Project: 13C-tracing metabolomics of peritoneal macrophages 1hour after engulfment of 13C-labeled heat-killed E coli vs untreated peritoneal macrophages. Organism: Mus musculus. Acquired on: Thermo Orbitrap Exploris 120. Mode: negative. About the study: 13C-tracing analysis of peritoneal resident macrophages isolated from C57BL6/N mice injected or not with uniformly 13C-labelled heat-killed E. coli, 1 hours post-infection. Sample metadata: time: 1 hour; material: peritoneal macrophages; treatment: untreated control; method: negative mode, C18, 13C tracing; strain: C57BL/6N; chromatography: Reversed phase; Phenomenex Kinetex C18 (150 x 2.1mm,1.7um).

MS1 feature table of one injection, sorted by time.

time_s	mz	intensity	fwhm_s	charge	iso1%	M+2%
149	145.087	1.2e5	3	-	-	-
149	215.165	1.2e5	3	-	-	-
149	778.559	1.1e5	4	-	-	-
149	339.236	1.0e5	2	-	-	-
150	749.997	2.3e5	3	-	-	-
150	301.217	2.3e5	1	-	-	-
150	128.035	2.2e5	19	-	-	-
150	331.140	1.6e5	12	-	-	-
150	486.273	1.3e5	3	-	-	-
150	111.045	1.0e5	1	-	-	-
150	413.327	3.4e5	2	-	-	-
150	389.342	2.2e5	2	-	-	-
150	337.185	1.5e5	6	-	-	-
150	227.129	1.4e5	14	-	-	-
150	313.275	1.4e5	3	-	-	-
150	459.351	5.6e5	41	-	-	-
150	223.028	4.4e5	2	-	-	-
150	367.358	4.4e5	8	-	-	-
150	501.398	3.1e5	12	-	-	-
150	408.269	2.8e5	5	-	-	-
150	499.090	1.7e5	1	-	-	-
150	328.184	1.6e5	14	-	-	-
150	555.482	1.4e5	1	-	-	-
150	72.993	1.3e5	2	-	-	-
150	95.952	1.3e5	3	-	-	-
150	343.177	1.1e5	4	-	-	-
151	116.926	4.1e5	7	-	-	-
151	497.093	3.7e5	1	-	-	-
151	165.041	1.9e5	2	-	-	-
151	299.223	1.5e5	5	-	-	-
151	729.564	1.3e5	7	-	-	-
151	397.333	3.6e5	2	-	-	-
151	614.563	2.7e5	11	-	-	-
151	821.567	1.6e5	6	-	-	-
151	113.989	1.4e5	5	-	-	-
151	257.212	1.3e5	4	-	-	-
151	329.161	1.3e5	4	-	-	-
151	285.134	1.0e5	2	-	-	-
151	341.270	4.1e5	3	-	-	-
151	564.344	4.1e5	1	1	45	-
151	127.076	1.5e5	3	-	-	-
151	79.957	3.2e5	1	-	-	-
151	369.267	1.6e5	8	-	-	-
151	740.636	1.4e5	2	-	-	-
151	395.317	1.2e5	3	-	-	-
152	460.355	1.8e5	26	-	-	-
152	724.989	1.5e5	2	-	-	-
152	126.905	1.3e5	3	-	-	-
152	470.287	1.2e5	6	-	-	-
152	756.518	3.1e5	2	1	49	-
152	669.586	2.0e5	1	-	-	-
152	489.362	1.7e5	27	-	-	-
152	137.892	1.5e5	8	-	-	-
152	159.103	9.5e4	2	-	-	-
152	312.167	9.1e4	2	-	-	-
152	305.161	8.7e4	2	-	-	-
152	786.508	4.1e5	2	1	52	-
152	185.028	3.5e5	4	-	-	-
152	375.268	2.1e5	1	-	-	-
152	487.346	2.0e5	27	-	-	-
152	409.262	1.4e5	4	-	-	-
152	187.134	1.4e5	15	-	-	-
152	241.145	1.3e5	5	-	-	-
152	442.266	1.3e5	2	-	-	-
152	303.145	1.1e5	2	-	-	-
152	725.532	1.0e5	3	-	-	-
152	187.098	4.6e5	5	-	-	-
152	755.655	1.4e5	10	-	-	-
152	830.591	1.1e5	2	-	-	-
153	390.329	1.8e5	1	-	-	-
153	603.448	1.7e5	11	-	-	-
153	597.368	1.3e5	5	-	-	-
153	215.129	1.2e5	3	-	-	-
153	112.015	9.0e4	2	-	-	-
153	83.025	5.6e5	1	-	-	-
153	285.244	3.5e5	2	-	-	-
153	538.387	2.1e5	12	-	-	-
153	737.996	1.1e5	2	-	-	-
153	183.103	9.8e4	3	-	-	-
154	341.306	1.9e5	3	-	-	-
154	481.331	1.4e5	5	-	-	-
154	277.217	1.3e5	3	-	-	-
154	249.078	1.3e5	2	-	-	-
154	199.098	2.2e5	39	-	-	-
154	389.340	2.0e5	2	-	-	-
154	823.549	1.2e5	2	-	-	-
154	173.082	3.2e5	4	-	-	-
154	211.098	9.3e4	3	-	-	-
154	659.529	3.2e5	2	1	35	-
154	355.286	1.8e5	6	-	-	-
154	472.258	1.6e5	7	-	-	-
154	100.934	1.2e5	3	-	-	-
154	194.049	1.2e5	6	-	-	-
154	390.294	1.2e5	2	-	-	-
154	245.067	1.1e5	2	-	-	-
154	761.560	9.8e4	13	-	-	-
155	121.030	3.8e5	29	-	-	-
155	752.552	2.6e5	4	-	-	-
155	313.275	1.7e5	4	-	-	-
155	627.539	1.3e5	1	-	-	-
155	847.626	1.3e5	6	-	-	-
155	677.449	1.1e5	4	-	-	-
155	389.344	1.1e5	2	-	-	-
155	255.124	1.1e5	6	-	-	-
155	239.202	6.3e5	2	1	19	-
155	758.579	5.5e5	4	-	-	-
155	79.957	4.0e5	4	-	-	-
155	569.497	3.4e5	2	-	-	-
155	734.534	3.3e5	4	-	-	-
155	408.269	2.9e5	2	-	-	-
155	736.529	2.6e5	5	-	-	-
155	843.539	2.3e5	2	-	-	-
155	134.865	1.4e5	4	-	-	-
155	189.040	1.3e5	9	-	-	-
155	447.351	1.3e5	6	-	-	-
155	213.113	1.2e5	7	-	-	-
155	749.495	1.1e5	2	-	-	-
155	236.092	1.1e5	1	-	-	-
155	185.155	9.7e4	6	-	-	-
155	207.012	3.8e5	51	-	-	-
155	445.336	2.8e5	5	-	-	-
155	215.165	1.3e5	4	-	-	-
155	729.626	1.1e5	2	-	-	-
155	160.937	1.1e5	4	-	-	-
155	240.077	8.2e4	3	-	-	-
155	869.555	4.9e5	3	1	57	-
155	299.259	4.9e5	2	-	-	-
155	255.088	3.5e5	30	-	-	-
155	777.563	1.9e5	6	-	-	-
155	442.266	1.8e5	14	-	-	-
155	501.435	1.7e5	4	-	-	-
155	365.250	1.4e5	4	-	-	-
155	72.993	1.4e5	6	-	-	-
155	353.342	1.1e5	3	-	-	-
155	143.108	1.0e5	2	-	-	-
155	305.216	1.0e5	4	-	-	-
155	343.212	8.7e4	3	-	-	-
156	759.582	2.7e5	4	-	-	-
156	501.362	2.0e5	7	-	-	-
156	309.153	2.0e5	23	-	-	-
156	793.558	2.0e5	10	-	-	-
156	389.257	1.6e5	5	-	-	-
156	403.325	1.4e5	9	-	-	-
156	702.537	1.3e5	8	-	-	-
156	65.014	1.2e5	4	-	-	-
156	301.129	1.8e5	26	-	-	-
156	804.612	1.7e5	6	-	-	-
156	735.538	1.6e5	3	-	-	-
156	390.295	1.4e5	3	-	-	-
156	236.100	8.9e4	4	-	-	-
156	321.244	8.6e4	1	-	-	-
156	180.034	6.9e5	26	-	-	-
156	389.334	4.2e5	2	-	-	-
156	79.957	4.1e5	2	-	-	-
156	285.098	1.3e5	3	-	-	-
156	145.087	1.3e5	4	-	-	-
156	641.573	1.3e5	5	-	-	-
156	673.482	1.1e5	5	-	-	-
156	175.061	9.9e4	3	-	-	-
157	615.360	2.5e5	22	-	-	-
157	389.283	2.5e5	4	-	-	-
157	389.340	1.6e5	6	-	-	-
157	114.020	1.5e5	4	-	-	-
157	447.236	9.4e4	2	-	-	-
157	127.076	1.8e5	11	-	-	-
157	749.996	1.4e5	6	-	-	-
157	793.579	1.1e5	3	-	-	-
157	762.508	3.5e5	3	1	49	-
157	409.332	2.6e5	2	-	-	-
157	337.185	1.4e5	10	-	-	-
157	761.515	1.3e5	3	-	-	-
157	389.273	1.2e5	3	-	-	-
157	747.566	1.1e5	5	-	-	-
157	411.312	1.0e5	1	-	-	-
157	353.306	3.5e5	2	-	-	-
157	451.325	2.1e5	12	-	-	-
157	185.075	1.7e5	10	-	-	-
157	213.113	9.8e4	5	-	-	-
158	774.546	6.2e5	38	-	-	-
158	389.287	3.1e5	7	-	-	-
158	813.547	1.5e5	1	-	-	-
158	341.270	1.1e5	2	-	-	-
158	347.171	8.4e4	2	-	-	-
158	315.181	1.7e5	12	-	-	-
158	203.093	1.4e5	4	-	-	-
158	289.130	1.3e5	1	-	-	-
158	526.203	1.1e5	2	-	-	-
158	699.497	1.0e5	4	-	-	-
158	327.291	8.9e4	2	-	-	-
158	345.155	1.5e5	6	-	-	-
158	298.247	1.4e5	2	-	-	-
158	343.140	1.1e5	3	-	-	-
158	738.541	9.8e4	2	-	-	-
158	183.012	1.5e5	7	-	-	-
158	505.375	1.4e5	4	-	-	-
158	211.098	1.1e5	2	-	-	-
158	283.137	9.7e4	3	-	-	-
159	788.523	2.5e5	4	1	55	-
159	399.252	2.0e5	7	-	-	-
159	790.558	1.9e5	5	-	-	-
159	585.362	1.6e5	8	-	-	-
159	175.061	1.5e5	2	-	-	-
159	315.254	1.0e5	2	-	-	-
159	189.040	1.0e5	3	-	-	-
159	155.866	9.7e4	4	-	-	-
159	141.017	7.9e5	30	-	-	-
159	441.263	5.8e5	45	-	-	-
159	98.025	1.3e5	2	-	-	-
159	113.061	1.9e5	10	-	-	-
159	369.267	1.6e5	4	-	-	-
159	749.495	1.5e5	8	-	-	-
159	145.087	1.4e5	1	-	-	-
159	79.957	3.9e5	4	-	-	-
159	243.160	2.0e5	16	-	-	-
159	126.905	1.9e5	13	-	-	-
159	529.466	1.7e5	1	-	-	-
159	249.078	1.5e5	3	-	-	-
160	299.259	5.5e5	2	-	-	-
160	323.190	5.5e5	2	-	-	-
160	635.474	3.8e5	2	-	-	-
160	390.294	1.4e5	1	-	-	-
160	351.203	1.1e5	2	-	-	-
160	112.015	9.1e4	2	-	-	-
160	137.987	9.0e4	2	-	-	-
160	327.164	7.6e4	2	-	-	-
160	703.600	2.5e5	4	-	-	-
160	309.205	2.2e5	1	-	-	-
160	299.187	1.8e5	3	-	-	-
160	677.449	1.3e5	5	-	-	-
160	515.282	1.2e5	4	-	-	-
160	285.098	1.1e5	2	-	-	-
160	160.937	1.1e5	4	-	-	-
160	633.529	3.3e5	1	-	-	-
160	128.933	1.9e5	10	-	-	-
160	341.270	1.4e5	3	-	-	-
160	73.029	1.2e5	6	-	-	-
160	215.129	9.9e4	6	-	-	-
161	291.200	3.5e5	35	-	-	-
161	390.329	1.9e5	3	-	-	-
161	383.280	1.1e5	1	-	-	-
161	389.288	3.8e5	8	1	34	-
161	792.554	3.6e5	13	-	-	-
161	776.559	3.2e5	15	1	49	-
161	283.137	1.4e5	6	-	-	-
161	389.272	1.4e5	4	-	-	-
161	285.134	1.2e5	14	-	-	-
161	301.166	1.2e5	5	-	-	-
161	290.775	1.2e5	6	-	-	-
161	305.216	1.1e5	2	-	-	-
161	192.083	1.1e5	2	-	-	-
161	475.382	9.7e4	2	-	-	-
161	327.145	8.7e4	2	-	-	-
161	252.073	2.1e5	26	-	-	-
161	787.532	1.7e5	9	-	-	-
161	501.362	1.5e5	4	-	-	-
161	315.254	1.0e5	4	-	-	-
161	558.402	9.9e4	6	-	-	-
161	794.547	9.7e4	4	-	-	-
161	389.345	1.6e5	5	-	-	-
161	641.572	1.4e5	1	-	-	-
161	467.374	1.4e5	5	-	-	-
161	114.020	1.2e5	8	-	-	-
162	329.249	8.0e5	1	1	25	-
162	612.386	1.7e5	8	-	-	-
162	227.129	1.6e5	12	-	-	-
162	659.544	1.3e5	1	-	-	-
162	701.514	1.2e5	4	-	-	-
162	122.976	1.2e5	7	-	-	-
162	869.611	1.1e5	2	-	-	-
162	266.151	5.6e5	76	-	-	-
162	789.508	1.4e5	8	-	-	-
162	730.540	1.2e5	3	-	-	-
162	100.934	1.2e5	3	-	-	-
162	202.970	1.1e5	5	-	-	-
162	236.100	8.5e4	3	-	-	-
162	256.236	4.7e5	6	-	-	-
162	586.532	3.3e5	5	-	-	-
162	313.175	2.2e5	5	-	-	-
162	159.103	1.1e5	3	-	-	-
162	729.626	1.0e5	3	-	-	-
162	159.030	7.3e4	3	-	-	-
163	98.395	2.0e5	3	-	-	-
163	752.553	1.9e5	14	-	-	-
163	673.482	1.6e5	12	-	-	-
163	378.294	1.4e5	4	-	-	-
163	804.612	1.0e5	2	-	-	-
163	235.137	9.9e4	3	-	-	-
164	888.559	2.7e5	3	-	-	-
164	739.512	2.2e5	6	-	-	-
164	349.205	1.4e5	2	-	-	-
164	294.183	1.4e5	11	-	-	-
164	313.129	1.2e5	7	-	-	-
164	421.148	9.1e4	3	-	-	-
164	457.258	8.5e4	2	-	-	-
164	727.610	1.8e5	2	-	-	-
164	706.572	1.1e5	2	-	-	-
164	197.082	9.5e4	5	-	-	-
164	447.351	9.5e4	2	-	-	-
164	315.181	1.5e5	4	-	-	-
164	347.262	1.3e5	4	-	-	-
164	393.169	1.2e5	2	-	-	-
164	762.537	8.3e4	2	-	-	-
164	157.051	7.6e5	25	-	-	-
164	759.519	5.5e5	8	-	-	-
164	237.100	4.8e5	67	-	-	-
164	365.249	1.7e5	1	-	-	-
164	366.222	1.5e5	7	-	-	-
164	457.317	1.4e5	2	-	-	-
164	369.266	1.4e5	8	-	-	-
164	805.580	1.2e5	2	-	-	-
165	772.529	7.3e5	22	-	-	-
165	738.508	6.2e5	3	-	-	-
165	779.571	1.8e5	7	-	-	-
165	702.536	1.6e5	4	-	-	-
165	203.093	1.3e5	3	-	-	-
165	729.564	1.2e5	3	-	-	-
165	390.294	1.2e5	3	-	-	-
165	367.216	1.2e5	7	-	-	-
165	199.134	1.2e5	10	-	-	-
165	677.449	1.1e5	2	-	-	-
165	275.114	9.9e4	5	-	-	-
165	159.942	9.8e4	2	-	-	-
165	501.362	9.6e4	4	-	-	-
165	235.112	8.7e4	2	-	-	-
165	515.282	1.3e5	8	-	-	-
165	672.497	1.1e5	3	-	-	-
165	730.540	1.0e5	1	-	-	-
165	395.293	9.6e4	3	-	-	-
165	160.070	1.4e5	7	-	-	-
165	378.294	1.0e5	5	-	-	-
165	127.001	9.5e4	4	-	-	-
165	790.539	1.5e5	3	-	-	-
165	405.286	1.3e5	2	-	-	-
165	509.261	1.1e5	4	-	-	-
165	424.273	1.1e5	5	-	-	-
166	609.529	7.5e5	2	1	46	-
166	268.068	3.1e5	26	-	-	-
166	349.275	1.9e5	1	-	-	-
166	590.268	9.1e4	2	-	-	-
166	299.259	6.0e5	2	-	-	-
166	313.079	1.7e5	2	-	-	-
166	337.234	1.7e5	18	-	-	-
166	285.098	1.6e5	6	-	-	-
166	698.513	1.4e5	12	-	-	-
166	573.109	1.4e5	1	-	-	-
166	136.893	1.3e5	3	-	-	-
166	215.129	1.2e5	8	-	-	-
166	189.040	1.2e5	6	-	-	-
166	390.295	1.2e5	1	-	-	-
166	794.547	1.0e5	3	-	-	-
166	821.567	1.0e5	3	-	-	-
166	616.357	8.1e4	2	-	-	-
166	239.060	4.9e5	2	-	-	-
166	249.153	4.3e5	66	-	-	-
166	571.112	3.3e5	2	-	-	-
166	223.028	2.7e5	2	-	-	-
166	758.534	2.4e5	8	1	38	-
166	715.610	2.2e5	2	-	-	-
166	847.626	1.5e5	6	-	-	-
166	137.987	1.2e5	3	-	-	-
166	213.113	1.1e5	6	-	-	-
167	79.957	3.0e5	1	-	-	-
167	389.274	1.3e5	8	-	-	-
167	397.333	1.2e5	6	-	-	-
167	595.370	1.1e5	3	-	-	-
167	203.056	1.1e5	3	-	-	-
167	213.186	1.2e5	5	-	-	-
167	307.096	1.1e5	3	-	-	-
167	185.046	1.3e5	6	-	-	-
167	245.067	1.2e5	3	-	-	-
167	158.054	9.0e4	3	-	-	-
167	212.979	8.9e4	5	-	-	-
167	315.254	8.8e4	2	-	-	-
167	337.185	1.1e5	12	-	-	-
167	235.112	1.0e5	2	-	-	-
167	159.030	9.1e4	4	-	-	-
167	114.020	8.4e4	2	-	-	-
168	115.076	1.1e5	8	-	-	-
168	95.976	9.7e4	3	-	-	-
168	79.957	2.5e5	2	-	-	-
168	369.269	1.4e5	4	-	-	-
168	729.563	1.3e5	7	-	-	-
168	271.192	1.2e5	3	-	-	-
168	278.188	1.1e5	5	-	-	-
168	469.293	1.0e5	4	-	-	-
168	287.150	9.5e4	3	-	-	-
168	747.566	9.4e4	4	-	-	-
168	111.929	9.2e4	3	-	-	-
168	113.989	1.6e5	15	-	-	-
168	290.775	1.3e5	15	-	-	-
168	203.092	1.2e5	6	-	-	-
169	174.049	9.4e4	3	-	-	-
169	787.533	1.4e5	2	-	-	-
169	307.195	1.4e5	14	-	-	-
169	821.566	7.7e4	4	-	-	-
169	249.078	1.7e5	11	-	-	-
169	100.934	8.6e4	2	-	-	-
169	365.247	2.7e5	2	-	-	-
169	433.333	1.9e5	2	-	-	-
169	390.295	1.8e5	5	-	-	-
